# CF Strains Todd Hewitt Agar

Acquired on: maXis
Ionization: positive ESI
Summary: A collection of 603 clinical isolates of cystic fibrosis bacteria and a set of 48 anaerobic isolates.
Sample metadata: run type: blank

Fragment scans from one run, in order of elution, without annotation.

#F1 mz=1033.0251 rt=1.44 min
<pre>
(115.035,10%)
(140.068,4%)
(175.036,6%)
(505.903,4%)
(520.875,6%)
(526.502,27%)
(527.004,6%)
(530.533,4%)
(535.510,5%)
(572.533,6%)
(573.029,5%)
(573.538,6%)
(653.164,5%)
(763.520,5%)
(771.815,5%)
(827.321,5%)
(921.989,4%)
(923.696,6%)
(940.020,4%)
(941.892,5%)
(943.990,100%)
(944.141,6%)
(944.998,9%)
(946.009,5%)
</pre>

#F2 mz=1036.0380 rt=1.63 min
<pre>
(115.037,24%)
(115.081,6%)
(116.036,7%)
(135.000,8%)
(413.254,6%)
(504.791,6%)
(526.110,7%)
(526.508,16%)
(526.567,7%)
(527.011,7%)
(531.528,5%)
(547.513,8%)
(550.974,6%)
(684.924,5%)
(739.823,6%)
(744.356,9%)
(747.271,7%)
(821.926,8%)
(846.575,7%)
(850.026,7%)
(862.912,6%)
(873.026,7%)
(877.461,6%)
(922.016,10%)
(922.071,5%)
(943.992,100%)
(944.987,15%)
(945.990,10%)
</pre>

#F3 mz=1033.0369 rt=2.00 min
<pre>
(107.969,10%)
(108.039,11%)
(115.034,23%)
(526.506,41%)
(526.996,23%)
(527.036,8%)
(527.602,6%)
(532.523,9%)
(536.015,10%)
(538.443,7%)
(619.964,7%)
(657.831,7%)
(674.919,5%)
(687.048,6%)
(741.944,6%)
(847.003,5%)
(855.861,5%)
(873.814,7%)
(894.853,5%)
(897.930,5%)
(903.962,6%)
(917.912,7%)
(943.989,100%)
(944.127,6%)
(944.169,10%)
(944.481,5%)
(944.991,19%)
(947.012,5%)
</pre>

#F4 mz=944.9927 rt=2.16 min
<pre>
(132.984,14%)
(176.072,12%)
(191.080,24%)
(475.700,19%)
(514.831,10%)
(567.555,12%)
(601.283,17%)
(620.939,11%)
(638.755,11%)
(642.896,14%)
(656.952,16%)
(659.877,19%)
(660.357,14%)
(694.797,12%)
(697.005,10%)
(700.952,9%)
(760.885,11%)
(765.807,15%)
(772.842,11%)
(796.199,10%)
(817.373,13%)
(826.886,11%)
(853.774,13%)
(892.357,10%)
(929.451,14%)
(941.630,12%)
(941.825,12%)
(944.994,100%)
</pre>

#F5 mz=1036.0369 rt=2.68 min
<pre>
(61.998,9%)
(115.035,30%)
(119.030,9%)
(126.024,7%)
(156.064,8%)
(175.040,9%)
(223.052,12%)
(239.015,8%)
(391.091,12%)
(468.496,7%)
(518.085,12%)
(526.501,29%)
(526.995,25%)
(530.543,7%)
(540.993,10%)
(662.797,9%)
(763.010,7%)
(810.325,6%)
(816.846,7%)
(844.743,6%)
(856.076,9%)
(911.972,6%)
(922.006,7%)
(943.986,100%)
(944.068,13%)
(944.323,8%)
(944.995,38%)
(950.527,9%)
</pre>

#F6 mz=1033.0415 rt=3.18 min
<pre>
(115.038,32%)
(135.009,10%)
(169.056,10%)
(175.039,9%)
(382.027,7%)
(491.446,9%)
(526.515,34%)
(527.499,8%)
(532.018,10%)
(616.870,8%)
(653.155,6%)
(656.899,8%)
(673.985,7%)
(719.340,6%)
(726.448,9%)
(746.853,7%)
(791.009,6%)
(801.746,6%)
(802.867,11%)
(805.838,10%)
(849.969,9%)
(901.383,7%)
(911.365,6%)
(921.699,7%)
(942.558,7%)
(943.682,7%)
(943.990,100%)
(944.988,20%)
</pre>

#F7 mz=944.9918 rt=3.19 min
<pre>
(251.079,78%)
(264.150,62%)
(323.953,47%)
(416.960,70%)
(461.905,52%)
(575.015,45%)
(610.055,52%)
(640.927,100%)
(656.064,45%)
(662.991,42%)
(694.771,47%)
(696.837,47%)
(698.948,90%)
(711.942,52%)
(727.815,48%)
(733.333,47%)
(744.920,78%)
(745.990,41%)
(746.402,53%)
(749.158,47%)
(757.846,60%)
(767.783,73%)
(837.226,51%)
(858.008,44%)
(930.822,60%)
(935.182,70%)
(939.893,47%)
(939.997,52%)
</pre>

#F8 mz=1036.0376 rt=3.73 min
<pre>
(115.036,8%)
(116.043,8%)
(118.084,8%)
(240.968,6%)
(251.089,13%)
(264.972,6%)
(526.501,18%)
(527.007,8%)
(528.498,7%)
(547.504,8%)
(658.980,8%)
(664.057,7%)
(692.154,6%)
(700.952,8%)
(748.914,6%)
(751.871,7%)
(772.799,6%)
(796.896,7%)
(849.453,6%)
(855.815,6%)
(922.000,7%)
(943.993,100%)
(944.996,30%)
(945.110,12%)
(946.007,10%)
(958.149,6%)
(976.828,6%)
(987.057,7%)
</pre>

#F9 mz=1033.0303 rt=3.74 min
<pre>
(115.011,12%)
(115.034,14%)
(175.035,9%)
(526.507,17%)
(527.010,10%)
(572.528,12%)
(597.677,9%)
(647.811,9%)
(701.305,12%)
(711.942,8%)
(805.877,10%)
(816.686,8%)
(843.963,10%)
(861.436,11%)
(878.858,8%)
(880.137,8%)
(899.838,9%)
(917.762,9%)
(922.025,10%)
(922.707,8%)
(930.283,9%)
(938.876,10%)
(943.991,100%)
(944.157,9%)
(944.992,18%)
(945.105,8%)
(945.967,9%)
(946.043,11%)
</pre>

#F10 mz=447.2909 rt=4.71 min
<pre>
(112.986,8%)
(130.998,10%)
(137.926,10%)
(158.072,10%)
(175.954,19%)
(188.959,6%)
(192.887,8%)
(206.958,8%)
(217.112,8%)
(225.004,9%)
(234.906,7%)
(237.984,14%)
(243.924,9%)
(254.969,9%)
(256.017,13%)
(273.166,6%)
(280.994,9%)
(292.212,9%)
(298.065,13%)
(302.886,10%)
(322.913,11%)
(330.990,7%)
(331.207,7%)
(335.031,12%)
(372.671,7%)
(385.942,8%)
(387.224,10%)
(447.289,100%)
</pre>

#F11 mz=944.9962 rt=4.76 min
<pre>
(132.982,21%)
(135.000,25%)
(175.029,22%)
(180.067,16%)
(210.113,27%)
(259.022,17%)
(301.121,21%)
(438.065,26%)
(448.895,21%)
(472.238,23%)
(529.834,16%)
(542.969,16%)
(543.001,22%)
(548.044,16%)
(639.107,16%)
(643.250,19%)
(669.066,25%)
(678.027,22%)
(697.415,25%)
(723.360,23%)
(737.852,34%)
(742.909,27%)
(744.709,18%)
(772.859,14%)
(777.298,31%)
(822.645,21%)
(878.793,22%)
(944.994,100%)
</pre>

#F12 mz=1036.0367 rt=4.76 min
<pre>
(112.056,14%)
(115.035,29%)
(115.087,10%)
(116.043,11%)
(169.009,11%)
(233.121,11%)
(485.466,14%)
(498.478,11%)
(526.505,25%)
(527.005,11%)
(527.512,8%)
(535.504,14%)
(552.913,8%)
(749.006,10%)
(761.369,10%)
(776.234,10%)
(781.988,11%)
(804.794,9%)
(808.001,10%)
(850.768,9%)
(922.015,10%)
(927.005,8%)
(943.895,11%)
(943.985,100%)
(944.992,34%)
(946.988,14%)
(949.823,8%)
(964.818,9%)
</pre>

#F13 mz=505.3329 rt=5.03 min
<pre>
(121.831,12%)
(130.048,9%)
(149.003,11%)
(156.081,15%)
(186.030,11%)
(223.150,11%)
(240.956,14%)
(244.123,18%)
(250.988,10%)
(265.027,12%)
(266.154,12%)
(272.034,10%)
(272.930,11%)
(281.025,12%)
(284.961,11%)
(292.984,15%)
(294.933,10%)
(294.995,10%)
(301.000,10%)
(341.984,11%)
(342.098,11%)
(354.829,10%)
(355.942,10%)
(357.433,13%)
(363.138,12%)
(431.867,10%)
(435.510,10%)
(505.333,100%)
</pre>

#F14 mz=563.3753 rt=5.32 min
<pre>
(115.034,10%)
(131.002,19%)
(133.085,8%)
(152.982,9%)
(174.972,10%)
(179.993,9%)
(224.968,10%)
(256.867,14%)
(278.031,10%)
(294.954,7%)
(328.989,9%)
(344.806,9%)
(345.012,8%)
(353.954,14%)
(358.900,9%)
(361.969,9%)
(379.928,8%)
(396.954,11%)
(404.919,10%)
(417.058,9%)
(424.991,14%)
(426.016,12%)
(452.009,10%)
(490.019,8%)
(506.020,11%)
(537.162,8%)
(559.500,8%)
(563.376,100%)
</pre>

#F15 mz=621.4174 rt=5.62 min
<pre>
(82.982,15%)
(110.080,13%)
(116.985,16%)
(129.046,14%)
(129.102,14%)
(170.966,10%)
(242.009,14%)
(269.127,13%)
(291.051,11%)
(296.906,11%)
(346.887,11%)
(356.937,12%)
(369.893,11%)
(393.966,13%)
(410.966,12%)
(411.877,13%)
(421.507,11%)
(433.985,10%)
(436.858,11%)
(475.991,10%)
(487.031,13%)
(490.063,12%)
(491.049,14%)
(509.201,11%)
(510.318,12%)
(558.044,11%)
(563.014,12%)
(621.419,100%)
</pre>

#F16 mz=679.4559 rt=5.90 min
<pre>
(89.059,11%)
(120.051,13%)
(131.002,16%)
(149.006,12%)
(164.951,14%)
(176.075,13%)
(215.034,12%)
(237.012,11%)
(256.912,12%)
(260.108,13%)
(275.098,11%)
(283.125,11%)
(294.998,13%)
(324.974,12%)
(382.936,11%)
(387.067,12%)
(412.878,12%)
(450.952,14%)
(468.865,11%)
(470.886,15%)
(475.951,13%)
(499.983,14%)
(515.851,17%)
(565.005,13%)
(581.042,13%)
(605.517,15%)
(614.255,11%)
(679.461,100%)
</pre>

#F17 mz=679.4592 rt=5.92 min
<pre>
(107.969,12%)
(117.088,10%)
(131.005,9%)
(161.020,10%)
(168.101,11%)
(195.010,11%)
(216.000,10%)
(259.948,12%)
(294.981,8%)
(346.876,11%)
(351.996,11%)
(413.367,12%)
(434.912,12%)
(464.896,12%)
(471.443,12%)
(476.824,9%)
(476.923,9%)
(477.796,11%)
(478.074,9%)
(490.965,9%)
(498.038,9%)
(545.023,8%)
(549.110,9%)
(554.887,11%)
(589.588,10%)
(601.980,9%)
(672.990,9%)
(679.458,100%)
</pre>

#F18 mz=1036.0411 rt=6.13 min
<pre>
(115.036,21%)
(219.774,15%)
(313.072,8%)
(347.183,9%)
(367.168,7%)
(407.937,9%)
(425.261,8%)
(492.980,10%)
(526.514,21%)
(527.007,15%)
(665.322,8%)
(718.817,10%)
(764.031,8%)
(768.538,9%)
(785.138,9%)
(881.045,9%)
(887.009,13%)
(890.078,9%)
(907.175,9%)
(912.115,10%)
(915.420,9%)
(943.989,100%)
(944.991,17%)
(945.037,22%)
(945.973,12%)
(960.999,11%)
(962.559,19%)
(968.860,11%)
</pre>

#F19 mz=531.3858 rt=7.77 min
<pre>
(83.083,16%)
(94.029,11%)
(116.980,15%)
(130.999,11%)
(165.083,15%)
(166.040,13%)
(175.150,10%)
(184.977,10%)
(199.112,13%)
(214.030,10%)
(223.090,13%)
(234.930,17%)
(242.953,19%)
(250.000,12%)
(266.998,17%)
(274.287,13%)
(276.871,12%)
(298.044,10%)
(322.024,11%)
(362.918,11%)
(365.137,19%)
(368.911,14%)
(383.960,17%)
(413.937,11%)
(416.095,11%)
(435.244,10%)
(528.329,11%)
(531.387,100%)
</pre>

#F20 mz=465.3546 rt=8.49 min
<pre>
(75.100,5%)
(80.946,8%)
(134.996,8%)
(168.991,8%)
(175.027,9%)
(176.070,8%)
(179.963,12%)
(191.028,4%)
(256.176,11%)
(276.994,8%)
(308.349,9%)
(322.310,13%)
(334.078,8%)
(340.941,7%)
(347.254,6%)
(353.229,11%)
(353.924,4%)
(361.817,5%)
(363.968,13%)
(391.201,8%)
(427.322,6%)
(436.170,10%)
(450.383,5%)
(463.304,7%)
(465.354,100%)
</pre>

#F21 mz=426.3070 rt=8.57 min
<pre>
(84.079,51%)
(109.104,42%)
(125.060,43%)
(127.113,46%)
(129.105,63%)
(170.966,62%)
(181.120,50%)
(185.131,59%)
(186.117,44%)
(199.174,35%)
(214.039,33%)
(225.123,41%)
(261.312,50%)
(266.073,37%)
(283.102,37%)
(284.083,33%)
(295.226,42%)
(299.256,100%)
(300.262,33%)
(301.121,49%)
(324.319,44%)
(327.291,58%)
(332.790,33%)
(371.163,32%)
(379.254,40%)
(385.192,41%)
(411.167,33%)
(423.370,32%)
</pre>

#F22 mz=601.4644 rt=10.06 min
<pre>
(90.979,12%)
(136.076,12%)
(140.902,10%)
(140.952,8%)
(186.885,10%)
(219.038,8%)
(227.782,12%)
(227.950,10%)
(233.002,11%)
(239.021,9%)
(243.840,8%)
(311.246,11%)
(315.119,12%)
(337.108,8%)
(339.155,8%)
(371.232,10%)
(412.975,8%)
(417.244,9%)
(456.092,9%)
(473.301,11%)
(505.327,9%)
(515.305,15%)
(533.004,9%)
(560.972,9%)
(598.693,9%)
(599.311,11%)
(599.559,8%)
(601.462,100%)
</pre>

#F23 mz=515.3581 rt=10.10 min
<pre>
(107.963,13%)
(147.085,13%)
(161.015,13%)
(170.964,9%)
(175.040,9%)
(180.155,15%)
(191.023,10%)
(209.117,12%)
(211.051,9%)
(244.054,10%)
(245.055,10%)
(252.868,10%)
(283.269,9%)
(284.814,15%)
(287.150,10%)
(287.807,9%)
(308.803,9%)
(356.362,13%)
(399.064,11%)
(414.257,10%)
(456.355,10%)
(469.309,9%)
(469.994,10%)
(493.241,11%)
(504.465,14%)
(513.413,100%)
(513.732,12%)
(515.358,60%)
</pre>

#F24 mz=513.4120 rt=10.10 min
<pre>
(88.072,10%)
(115.075,12%)
(133.079,11%)
(161.131,14%)
(176.070,12%)
(181.945,10%)
(200.861,9%)
(201.964,12%)
(207.061,12%)
(214.187,12%)
(230.086,12%)
(241.091,11%)
(242.843,10%)
(256.300,12%)
(256.912,10%)
(280.256,10%)
(283.278,9%)
(346.983,11%)
(352.706,10%)
(369.240,14%)
(372.152,11%)
(427.277,10%)
(457.031,9%)
(465.283,12%)
(475.752,11%)
(510.385,10%)
(511.769,12%)
(513.412,100%)
</pre>

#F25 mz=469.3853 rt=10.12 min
<pre>
(86.094,11%)
(133.085,10%)
(146.851,20%)
(162.902,12%)
(166.045,9%)
(175.038,14%)
(184.204,10%)
(184.894,11%)
(185.196,10%)
(198.963,19%)
(199.003,10%)
(213.010,15%)
(219.182,10%)
(242.287,19%)
(284.798,13%)
(310.219,9%)
(312.088,10%)
(341.234,12%)
(343.135,15%)
(347.198,12%)
(367.195,11%)
(391.142,11%)
(427.314,9%)
(428.276,13%)
(452.842,10%)
(466.222,10%)
(466.547,12%)
(469.385,100%)
</pre>

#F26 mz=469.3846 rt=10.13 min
<pre>
(125.935,10%)
(163.001,9%)
(179.023,12%)
(183.113,11%)
(184.977,12%)
(186.901,9%)
(198.090,8%)
(198.952,11%)
(230.198,11%)
(254.255,13%)
(281.155,8%)
(283.266,11%)
(292.086,10%)
(299.346,8%)
(302.170,11%)
(310.209,11%)
(313.079,9%)
(330.932,9%)
(353.292,12%)
(355.078,9%)
(393.192,9%)
(445.309,9%)
(466.527,12%)
(467.197,11%)
(467.330,9%)
(467.364,9%)
(467.885,10%)
(469.384,100%)
</pre>

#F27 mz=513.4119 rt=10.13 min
<pre>
(140.961,8%)
(149.018,8%)
(162.909,9%)
(172.981,8%)
(174.121,6%)
(176.065,12%)
(184.888,13%)
(222.064,11%)
(223.120,7%)
(240.221,8%)
(272.867,8%)
(283.259,9%)
(284.260,7%)
(285.814,8%)
(302.215,8%)
(318.796,11%)
(318.946,9%)
(329.213,9%)
(330.939,7%)
(345.156,8%)
(372.168,9%)
(403.388,6%)
(412.285,7%)
(446.279,9%)
(469.327,7%)
(475.214,9%)
(511.401,8%)
(513.412,100%)
</pre>

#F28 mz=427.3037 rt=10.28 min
<pre>
(90.979,17%)
(130.911,16%)
(167.115,14%)
(175.035,18%)
(176.062,11%)
(184.885,14%)
(191.039,14%)
(254.058,17%)
(258.917,11%)
(259.109,11%)
(260.942,17%)
(261.106,12%)
(268.097,14%)
(284.109,15%)
(294.930,12%)
(297.252,15%)
(340.324,11%)
(342.311,14%)
(359.021,11%)
(361.352,10%)
(369.396,14%)
(381.254,14%)
(383.322,11%)
(387.318,10%)
(389.174,11%)
(425.360,48%)
(425.413,14%)
(427.300,100%)
</pre>

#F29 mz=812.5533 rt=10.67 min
<pre>
(87.045,100%)
(88.049,49%)
(117.090,42%)
(145.084,43%)
(157.126,39%)
(175.129,40%)
(200.120,85%)
(226.962,44%)
(229.143,41%)
(233.206,41%)
(235.089,43%)
(244.166,39%)
(258.162,99%)
(261.163,92%)
(262.167,61%)
(287.180,86%)
(316.211,42%)
(331.229,46%)
(345.227,45%)
(371.892,41%)
(374.253,41%)
(386.211,55%)
(390.254,41%)
(499.259,39%)
(533.325,41%)
(631.571,44%)
(709.664,51%)
(809.510,43%)
</pre>

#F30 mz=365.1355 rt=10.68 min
<pre>
(90.975,66%)
(156.183,84%)
(158.957,98%)
(162.996,67%)
(163.059,100%)
(183.187,81%)
(226.949,72%)
(251.054,64%)
(284.327,72%)
(285.294,58%)
(349.320,81%)
(350.804,48%)
(351.028,39%)
(355.984,50%)
(361.190,89%)
(363.161,42%)
(365.135,92%)
</pre>
